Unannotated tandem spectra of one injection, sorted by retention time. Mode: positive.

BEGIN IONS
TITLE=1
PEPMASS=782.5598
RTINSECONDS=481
307.2631 100
308.2682 14
782.5591 6
554.0131 6
184.0722 6
669.9854 4
780.4213 4
591.5341 4
END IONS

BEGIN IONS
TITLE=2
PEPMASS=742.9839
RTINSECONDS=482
283.2619 100
308.2677 15
211.1340 12
603.5316 11
605.5391 8
284.2671 8
412.2231 7
604.5364 7
455.3085 6
527.9721 6
187.1070 6
474.2658 6
361.1789 6
329.1913 6
END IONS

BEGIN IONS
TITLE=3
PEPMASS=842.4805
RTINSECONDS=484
229.1447 100
211.1343 75
457.2790 65
479.2159 44
230.1485 37
353.1497 23
480.2183 23
361.1168 22
329.2354 22
347.2466 21
311.2926 19
439.2688 19
335.1405 17
461.2105 17
END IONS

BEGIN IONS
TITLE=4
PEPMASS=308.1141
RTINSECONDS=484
167.9950 100
308.1130 88
260.2445 63
226.2158 40
230.0994 36
290.1061 36
229.1021 23
190.1729 22
204.1809 21
214.1713 21
278.0992 20
306.2679 20
177.1716 19
259.2391 19
END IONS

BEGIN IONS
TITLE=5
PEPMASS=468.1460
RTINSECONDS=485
364.0837 100
468.1456 66
365.0847 24
287.1414 14
366.0796 11
311.2935 11
390.1034 9
368.3557 9
286.0367 9
312.0562 9
260.0198 8
223.1113 7
253.2011 5
END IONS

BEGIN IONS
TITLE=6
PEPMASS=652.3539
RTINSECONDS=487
307.2633 100
283.2666 44
548.2941 42
350.1860 28
268.1077 24
225.1290 19
423.2107 19
308.2652 17
466.2105 16
225.1092 14
226.0929 13
330.1486 12
549.2980 12
311.2938 12
END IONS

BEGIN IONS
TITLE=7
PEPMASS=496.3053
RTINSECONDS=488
173.1335 100
185.1335 54
174.1354 22
239.1449 19
496.2989 12
255.2062 11
186.1388 10
415.2381 10
493.2657 9
231.0494 8
189.1696 8
407.3047 8
183.0704 8
368.2833 8
END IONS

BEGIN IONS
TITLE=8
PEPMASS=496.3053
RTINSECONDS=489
173.1303 100
185.1335 55
332.1054 21
189.1677 19
379.2631 18
174.1331 17
365.0269 17
216.1385 16
417.2188 16
323.1937 15
325.1303 15
340.3456 15
463.2870 15
188.0706 15
END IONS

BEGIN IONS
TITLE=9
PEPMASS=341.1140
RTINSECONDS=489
259.0355 100
226.0545 12
260.0378 12
322.3092 7
261.0347 6
END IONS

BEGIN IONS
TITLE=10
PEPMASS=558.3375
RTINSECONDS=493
239.1427 100
343.2072 57
344.2079 15
265.1558 12
240.1446 11
307.2648 5
259.2393 5
385.2199 5
464.2676 5
END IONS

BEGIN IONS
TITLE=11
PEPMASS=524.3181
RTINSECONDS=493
184.0792 100
283.2661 27
185.0814 21
334.1860 16
191.1424 14
201.1334 8
524.3186 8
284.2674 7
254.2229 6
325.2130 6
374.2159 6
346.2173 6
318.1445 6
519.2161 6
END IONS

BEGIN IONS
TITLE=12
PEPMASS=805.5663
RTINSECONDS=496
382.3104 100
383.3136 28
425.2862 10
END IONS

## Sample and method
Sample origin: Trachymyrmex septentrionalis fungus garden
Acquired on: maXis
Material: fungus garden
Extract: dichloromethane/methanol
Method: C18 reversed phase, ESI, maXis Q-TOF
Data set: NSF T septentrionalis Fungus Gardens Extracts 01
